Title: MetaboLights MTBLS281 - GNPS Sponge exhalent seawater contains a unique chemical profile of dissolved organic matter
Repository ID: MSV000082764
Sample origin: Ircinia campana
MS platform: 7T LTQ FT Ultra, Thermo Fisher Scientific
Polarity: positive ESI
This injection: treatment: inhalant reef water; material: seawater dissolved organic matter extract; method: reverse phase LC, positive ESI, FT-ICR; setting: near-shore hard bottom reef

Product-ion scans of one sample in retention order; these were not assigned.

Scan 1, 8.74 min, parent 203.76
strong (>30%): 125.8936 184.9840 186.0264
medium (5-30%): 138.0032 148.0793 157.0082 158.0017 159.0462 159.8972 161.0054 162.0259 168.0318 171.9609 175.1133 176.0343 186.9444 188.1396 189.0635
weak (<5%): 118.8837 133.1333 145.1653 149.9909

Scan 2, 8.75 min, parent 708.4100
strong (>30%): 690.0692 691.1679
medium (5-30%): 628.1967 646.0846 647.3636 664.3279 672.1480 673.1694 699.3608
weak (<5%): 352.7337 450.1056 488.2782 496.1609 553.2136 608.1525 610.2517 626.4308 635.2550 636.8937 659.5674 661.7953 663.3887

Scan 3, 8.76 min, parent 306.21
strong (>30%): 288.0758
medium (5-30%): 189.1216 232.1326 244.1325 246.1474 260.1497 261.0602 262.1790 270.1824 274.1331 278.1359 287.2008 289.1882
weak (<5%): 100.0009 171.1082 214.1134 218.1814 220.0798 233.1826 245.1712 248.3050 250.0941

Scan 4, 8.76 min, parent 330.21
strong (>30%): 312.1641
medium (5-30%): 270.1407 284.0745 286.1240 313.0404
weak (<5%): 248.2084 256.0734 266.2257 268.1604 271.2621 285.1035 287.0704 288.1832 294.1223 294.9279 298.0780 300.3426 302.1002

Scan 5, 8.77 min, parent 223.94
strong (>30%): 205.0560 206.0647
medium (5-30%): 163.0802 164.1038 165.0368 177.0135 178.0186 179.0894 179.9396 181.0500 182.0627 195.0804 196.1290 206.9523
weak (<5%): 142.0515 146.9457 152.1081 154.0896 162.1158 165.9541 192.0732 214.9200

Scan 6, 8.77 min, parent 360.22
strong (>30%): 342.1355 343.0728
medium (5-30%): 216.1340 245.2273 274.1012 288.0634 298.1953 300.2209 301.1853 314.1825 315.2448 316.1685 317.2062 324.0980 325.0157 332.2211 341.2071 350.8557
weak (<5%): 270.0900 286.1722 297.0119 299.0560

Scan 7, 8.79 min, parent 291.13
strong (>30%): 272.1226 273.1088 291.1320
medium (5-30%): 205.0858 231.0377 244.1939 245.0743 246.1121 247.0847 259.1673 260.2326 261.1851 262.2534 263.2731 274.0792 281.9164
weak (<5%): 190.0544 220.1828 230.1205 232.1047 249.1107 254.9585

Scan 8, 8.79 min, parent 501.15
strong (>30%): 483.1136
medium (5-30%): 429.2721 439.1960 447.0039 455.0035 456.1143 457.2216 465.0785 470.3065 482.2435 484.2208 492.0084
weak (<5%): 357.2162 413.0827 437.7590 438.5097 440.0941 458.1576 464.3510 466.0635 468.9409 473.3344

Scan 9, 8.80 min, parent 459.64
strong (>30%): 441.1362 442.1290
medium (5-30%): 396.1475 397.1141 398.0758 399.1534 413.0478 414.0797 415.2396 416.2650 423.1393 424.1440 425.1998 427.1431 431.3670 443.0767 450.2991
weak (<5%): 313.3086 380.3139 385.0765 386.2114 400.2943

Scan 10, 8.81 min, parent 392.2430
strong (>30%): 334.2145 374.2003
medium (5-30%): 332.1839 348.1234 375.0819
weak (<5%): 330.1862 346.1574 349.2442 356.1426 356.9401 360.1195

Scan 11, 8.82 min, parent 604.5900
strong (>30%): 586.1724 587.1799
medium (5-30%): 523.8798 542.2589 559.1896 560.1750 561.2119 568.3303 569.1758 572.1008 572.8670 588.0956 595.1234 595.8645
weak (<5%): 507.2990 540.0255 543.2170 544.3361 551.1489 558.2647 563.3213 577.2131

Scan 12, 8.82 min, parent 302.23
strong (>30%): 242.1355 284.0670 287.1155
medium (5-30%): 155.9957 174.0368 224.1731 256.1205 257.1009 258.1867 259.1904 285.0635
weak (<5%): 109.9678 126.0256 158.0071 200.1905 228.0305 229.1716 243.0156 266.2561 270.1037 274.1651 283.1340

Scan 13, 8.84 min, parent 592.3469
strong (>30%): 532.3245 574.2079 575.1036
medium (5-30%): 234.0962 276.2101 304.1514 374.2683 375.1935 376.2816 377.1971 530.2480 531.1085 531.7913 533.2457 539.0345 548.0352 549.3499 556.1243 556.7925 557.3189 573.2732 583.0494

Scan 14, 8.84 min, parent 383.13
strong (>30%): 365.1137
medium (5-30%): 321.2684 323.0754 337.0665 339.1957 347.0514 351.1425 364.2816 366.1684
weak (<5%): 239.0805 241.0967 256.0100 295.0701 302.9159 311.2567 312.2055 324.0443 329.1469 337.7002 338.2191 340.1298 355.3791

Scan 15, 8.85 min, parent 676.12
strong (>30%): 657.1740 658.1533
medium (5-30%): 594.1303 596.0911 613.1635 614.0782 621.2358 629.1280 630.2068 631.1287 632.1773 639.0443 640.2885 653.2394 659.0796 666.7930 667.3177
weak (<5%): 520.1863 614.8728 622.0331 644.4948 666.1979

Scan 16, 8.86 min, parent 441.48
strong (>30%): 423.0266 424.0994
medium (5-30%): 361.1750 379.1130 380.1682 382.0311 395.1849 396.0492 397.2079 398.0915 405.0657 406.1808 409.1162
weak (<5%): 356.3181 359.1828 377.0216 378.1764 381.1812 394.1096 407.1259 410.1350 425.2356

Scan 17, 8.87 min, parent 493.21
strong (>30%): 229.1278 247.0894 475.2466
medium (5-30%): 431.1545 449.2369 457.2607 474.6567 476.1504
weak (<5%): 405.1626 432.1834 439.2196 447.1303 448.3198 458.1546 461.2644 483.7535

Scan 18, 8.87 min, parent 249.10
strong (>30%): 231.0079
medium (5-30%): 230.0851
weak (<5%): 229.0154

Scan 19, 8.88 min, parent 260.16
strong (>30%): 128.0095 242.1154 243.0344
medium (5-30%): 124.9943 128.8495 174.0648 182.0181 186.1675 200.1416 201.1199 202.1965 213.0538 214.1030 215.1053 216.0437 217.1622 217.9821 224.0980 231.0353 232.0906 241.0648 244.1701

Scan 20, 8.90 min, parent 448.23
strong (>30%): 430.2210 431.1218
medium (5-30%): 211.0987 220.1143 348.1823 384.2970 387.1752 402.1049 403.1894 404.1011 412.1571 413.0435 429.2340
weak (<5%): 320.2277 338.2214 366.3011 386.2604 388.4139 394.2821 405.1592 416.0601 428.3336

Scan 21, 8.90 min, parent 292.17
strong (>30%): 245.9513 274.1434
medium (5-30%): 231.9906 247.1044 248.2392 256.1401 257.1041 264.1475 273.0588 275.0133
weak (<5%): 190.1201 204.1202 205.2010 206.1336 229.0066 230.1649 245.2110 249.2505 250.1323 260.2619 262.1572 282.8103

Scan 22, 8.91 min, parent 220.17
strong (>30%): 202.0735
medium (5-30%): 174.0251
weak (<5%): 176.0578 177.0613 188.1457 192.0325

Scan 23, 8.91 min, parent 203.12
strong (>30%): 175.0727 184.9999 188.0542
medium (5-30%): 128.1061 145.8651 146.9981 157.0462 159.1161 161.0589 173.1320 186.0603
weak (<5%): 115.9903 129.0513 131.1673 141.8333 143.0803 158.1929 159.8985 162.1005 171.1380 193.8423 201.1123

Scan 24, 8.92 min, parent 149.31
strong (>30%): 121.0878 131.0674
medium (5-30%): 73.0046 92.8702 105.9447 108.0375 140.1152
weak (<5%): 103.0298 104.0847 105.0377 108.9505

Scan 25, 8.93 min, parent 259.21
strong (>30%): 127.9286 200.0809 241.1187 242.0712
medium (5-30%): 113.9534 124.9526 182.1216 185.0868 213.0325 214.0333 215.0981 216.0907 217.0640 224.0490 230.1239 231.0473 240.3026
weak (<5%): 197.0752 199.1680 218.0546 223.2209 245.1637

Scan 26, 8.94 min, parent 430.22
strong (>30%): 412.2016
medium (5-30%): 368.1790 384.1197 385.1696 386.1407 394.1062 395.0084 413.1201
weak (<5%): 233.0629 294.2630 324.2670 340.2332 350.3031 356.1129 366.1336 367.1531 369.2151 370.1347 376.2893 387.2702 402.2132 411.1237

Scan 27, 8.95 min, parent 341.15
strong (>30%): 99.9555 296.0780 323.1385
medium (5-30%): 295.1074 297.0959 305.0676 309.1892 322.2295 324.0429 332.1477
weak (<5%): 253.1931 254.0271 269.1114 277.1368 278.0195 279.2488 280.3123 281.3438 282.2232 298.2133 306.0986 313.1749

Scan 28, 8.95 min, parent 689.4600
strong (>30%): 671.2080 672.2006
medium (5-30%): 627.2596 636.2930 643.0333 644.1618 645.0781 653.2121 679.6642
weak (<5%): 401.0092 561.1786 628.4575 629.4004 631.5176 635.2058 646.0617 654.3007 657.1242 658.4239 660.3845 665.9859 670.5302

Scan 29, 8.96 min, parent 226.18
strong (>30%): 208.0846
medium (5-30%): 80.9427 109.0624 137.9704 152.0639 155.9628 166.0742 181.0410 190.0091 194.1613 209.0952
weak (<5%): 95.0320 124.0393 141.9451 154.0903 163.0914 168.1046 184.0705 191.1139 198.1097 199.0387 211.0074

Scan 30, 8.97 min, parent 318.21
strong (>30%): 300.1349
medium (5-30%): 256.1924 258.1169 272.0675 274.1480 282.1913 290.1743 301.0193
weak (<5%): 174.1789 214.1045 216.2033 230.0814 232.1912 246.0279 254.1635 260.1204 273.1157 275.2691 276.2154 283.1412 286.1062 308.9836

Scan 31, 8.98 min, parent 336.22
strong (>30%): 318.1435
medium (5-30%): 272.0842 290.2126 292.1749 300.2426 319.0810
weak (<5%): 246.2412 262.1347 274.1464 276.1310 289.0899 301.1063 304.2086 317.1658 326.9102

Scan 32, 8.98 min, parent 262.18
strong (>30%): 216.0832 244.1136
medium (5-30%): 146.0236 168.0844 174.0957 193.0929 202.1400 206.0641 218.1346 220.1303 245.1020
weak (<5%): 147.0701 162.0707 175.0740 176.0933 188.1198 192.0430 203.1030 217.1334 225.9926 234.2137 252.9221

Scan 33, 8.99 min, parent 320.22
strong (>30%): 302.0639
medium (5-30%): 258.2100 260.1521 274.1560 276.2347 284.0296 288.1243 292.2398 303.0516 310.9237
weak (<5%): 206.0942 233.1271 234.2152 235.8331 238.2431 250.1151 256.0907 275.2206 278.1073 285.2317 291.0536 297.9645

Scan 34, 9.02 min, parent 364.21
strong (>30%): 346.1490 347.1349
medium (5-30%): 218.1989 229.0567 302.1575 304.0974 306.2039 318.1108 320.1742 328.0946 329.1268 332.0945 345.1870 355.2531
weak (<5%): 234.2156 246.2469 247.0666 283.9976 300.2941 310.2747 319.3163 336.1725

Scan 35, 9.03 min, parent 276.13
strong (>30%): 258.0790 276.1298
medium (5-30%): 162.1008 176.0282 188.0426 206.0616 216.0931 217.2241 218.1662 219.1058 220.0443 230.1593 231.0577 232.1099 233.0787 234.0109 244.0228 248.2029 259.1638
weak (<5%): 136.0903 190.1289 257.1487

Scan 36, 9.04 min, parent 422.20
strong (>30%): 404.1469
medium (5-30%): 156.0325 173.1506 267.1576 319.1019 360.1629 362.1794 363.0885 376.1647 377.1315 378.2545 386.1785 387.0707 390.1431 403.2083 405.0935
weak (<5%): 342.1948 350.1454 358.0967 375.1866 385.3481 394.1609

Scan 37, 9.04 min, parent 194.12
strong (>30%): 148.0087 175.9503
medium (5-30%): 166.0061

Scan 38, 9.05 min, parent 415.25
strong (>30%): 397.0604 398.1252
medium (5-30%): 132.9658 176.9116 327.2252 353.1124 369.0425 370.2100 371.2212 372.2951 379.1134 387.1967 396.2388
weak (<5%): 240.1455 316.2332 332.2087 350.9875 352.0759 354.2319 380.0367 383.0989 388.2716

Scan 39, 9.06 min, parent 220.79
strong (>30%): 202.0210 203.0745
medium (5-30%): 160.0126 161.0033 164.1469 174.0992 175.1268 176.0595 177.0302 178.0426 179.0448 192.1066 192.9731 204.1379
weak (<5%): 124.0235 147.0619 148.9332 165.0203 184.0357 185.1788 189.1871 191.0648

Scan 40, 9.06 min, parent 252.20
strong (>30%): 234.1188
medium (5-30%): 178.0683 192.0805 206.0485 224.0691 235.1908
weak (<5%): 147.1774 164.0007 166.1248 187.0730 193.2117 196.1407 207.9893 209.1488 209.9910 216.0977 217.1167 219.9820 233.2429

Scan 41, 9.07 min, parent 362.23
strong (>30%): 344.1199 345.1221
medium (5-30%): 205.1237 262.0891 298.1182 300.2636 302.1591 316.1732 317.1310 318.3169 326.1631 327.1439 343.2261
weak (<5%): 206.0133 263.2278 286.0849 288.2278 299.1453 301.1264 303.1702 330.0882 334.2041

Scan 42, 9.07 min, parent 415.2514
strong (>30%): 398.1345 399.0566
medium (5-30%): 240.1348 354.0020 356.1545 357.1130 358.2467 370.2007 372.2336 380.1555 380.9484 383.9966 388.1627
weak (<5%): 270.0319 273.0499 288.1169 314.1601 336.2428 352.0835 352.9680 371.1773 373.2198

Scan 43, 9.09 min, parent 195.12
strong (>30%): 175.9620 177.0225
medium (5-30%): 147.9788 149.0139 166.0626 167.0268
weak (<5%): 133.1193 138.1053 152.9515 177.9896

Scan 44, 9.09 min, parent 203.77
strong (>30%): 125.8837 184.9885 186.0247
medium (5-30%): 127.9692 138.0846 142.9508 157.2070 158.1741 160.0524 161.0683 162.0747 168.0182 172.0693 174.9886 175.9465 187.0661
weak (<5%): 143.9388 145.0075 146.9802 147.9796 174.0981 189.1822

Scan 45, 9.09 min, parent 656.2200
strong (>30%): 638.2836
medium (5-30%): 594.0999 610.1929 611.4133 612.2300 620.0955 620.7758 637.1375 637.6813 639.2770 647.0182
weak (<5%): 317.9290 522.2471 556.5098 567.4269 576.2637 584.3847 592.4164 595.2969 614.5997 634.2648 647.7922

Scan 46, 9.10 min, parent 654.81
strong (>30%): 636.2274 637.0967
medium (5-30%): 555.2578 592.1567 593.1736 601.1684 608.3221 610.1943 611.2624 618.0890 619.1129 623.1454 638.1611 645.1744
weak (<5%): 468.2890 538.5123 595.2491 599.9777 609.2657 624.8495 632.2474 646.1111

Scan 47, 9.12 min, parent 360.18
strong (>30%): 342.1877
medium (5-30%): 298.1503 314.1509 316.1753 324.1291 341.1534 343.0794
weak (<5%): 146.0588 147.0941 147.9974 188.0676 254.1847 278.1228 296.1915 300.1472 306.1927 315.1785 317.1949 332.0329

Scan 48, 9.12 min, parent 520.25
strong (>30%): 502.1015 503.1473
medium (5-30%): 392.3292 458.0977 474.1309 476.2330 484.1210 485.0496
weak (<5%): 440.2655 456.0131 460.0791 466.2388 475.1963 477.0352 488.2197 492.1764 511.2811

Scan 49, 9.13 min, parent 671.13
strong (>30%): 652.2411 653.2629
medium (5-30%): 562.9849 607.9879 609.3735 625.1849 626.1937 627.1583 635.0465 636.2286 639.0197 654.2343 662.0755
weak (<5%): 526.1563 572.8871 579.1736 589.2515 591.1934 596.2433 634.3595 649.2726 661.1399

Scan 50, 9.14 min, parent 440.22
strong (>30%): 334.1734 410.1589 422.1647 423.1399
medium (5-30%): 219.1440 220.1333 244.1641 248.0528 262.1035 263.1611 276.1125 335.1568 378.2326 380.1784 386.2761 394.1933 395.2476 396.2266 404.2064 405.0403 411.1091 421.2173

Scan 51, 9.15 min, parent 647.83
strong (>30%): 612.0618 629.1001 630.1301
medium (5-30%): 567.1020 568.0579 586.1609 592.9927 593.8181 601.2559 602.0988 603.2895 604.3007 611.2721 616.1509 631.1047 638.1946 638.7625 639.3351
weak (<5%): 576.4329 588.2789 610.7702 617.1437

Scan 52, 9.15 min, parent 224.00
strong (>30%): 168.0583 205.0578 206.0601
medium (5-30%): 163.0981 164.0320 165.1155 167.0864 177.0230 177.9716 180.9715 181.9639 192.1132 195.1720 196.0912 207.2296
weak (<5%): 121.0906 152.9492 161.0624 179.1765 180.0639 182.9213 194.0494

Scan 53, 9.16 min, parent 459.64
strong (>30%): 441.1272 442.1560
medium (5-30%): 397.1814 398.1849 399.1551 400.2619 413.0293 414.0567 415.1916 416.2350 423.0815 424.1819 427.1426 428.1957 443.2007 449.9347
weak (<5%): 377.0651 379.0481 388.0988 396.1124 405.0679 450.7374

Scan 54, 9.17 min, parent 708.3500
strong (>30%): 690.1064 691.1246
medium (5-30%): 646.3400 654.6859 664.2736 672.2629 673.1502 699.6463
weak (<5%): 442.4093 496.0268 508.1578 576.1778 610.4564 614.4226 629.8071 636.4336 650.4682 655.3162 661.9722 666.9418 687.2457 689.3653

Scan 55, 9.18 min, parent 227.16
strong (>30%): 209.0623
medium (5-30%): 161.1879 167.0291 168.0895 181.0589 183.0224 184.9939 191.1382 199.0559 210.0172
weak (<5%): 81.1033 82.8701 91.0377 136.9100 149.0314 152.8884 171.1770 192.0456 194.9662 200.0453 208.1453 218.0025

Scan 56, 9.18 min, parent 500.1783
strong (>30%): 482.1423
medium (5-30%): 438.1573 454.2187 456.1541 464.1064 465.0442 468.1344 481.1942 483.1083 491.4594
weak (<5%): 384.1370 402.3112 420.1168 421.1436 422.0141 440.2116 447.1174 455.3838 457.2644 470.0653 478.3377 490.7547

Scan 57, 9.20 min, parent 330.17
strong (>30%): 312.1050
medium (5-30%): 270.1122 294.1598 313.0052
weak (<5%): 284.1404 286.1272

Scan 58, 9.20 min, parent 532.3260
strong (>30%): 370.3197 430.2308 514.1281
medium (5-30%): 371.3129 400.2799 401.2815 431.2716 488.3204 497.0022 515.0430
weak (<5%): 414.4209 471.2631 472.2194 486.2787 496.1926

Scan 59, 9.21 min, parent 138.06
strong (>30%): 96.0115 109.9811 119.8818
medium (5-30%): 82.0836 94.9197 96.8826 110.8591 120.9123
weak (<5%): 71.9987 94.0835 123.1612

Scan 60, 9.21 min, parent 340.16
strong (>30%): 208.0547 250.1191 280.1573 322.1047
medium (5-30%): 266.1376 294.1420 296.1696 304.1336 305.0356 308.1414 323.1073
weak (<5%): 163.0276 209.0472 226.0624 266.9162 272.0344 276.1845 278.1498 281.1607 297.0204 298.3282 312.1691
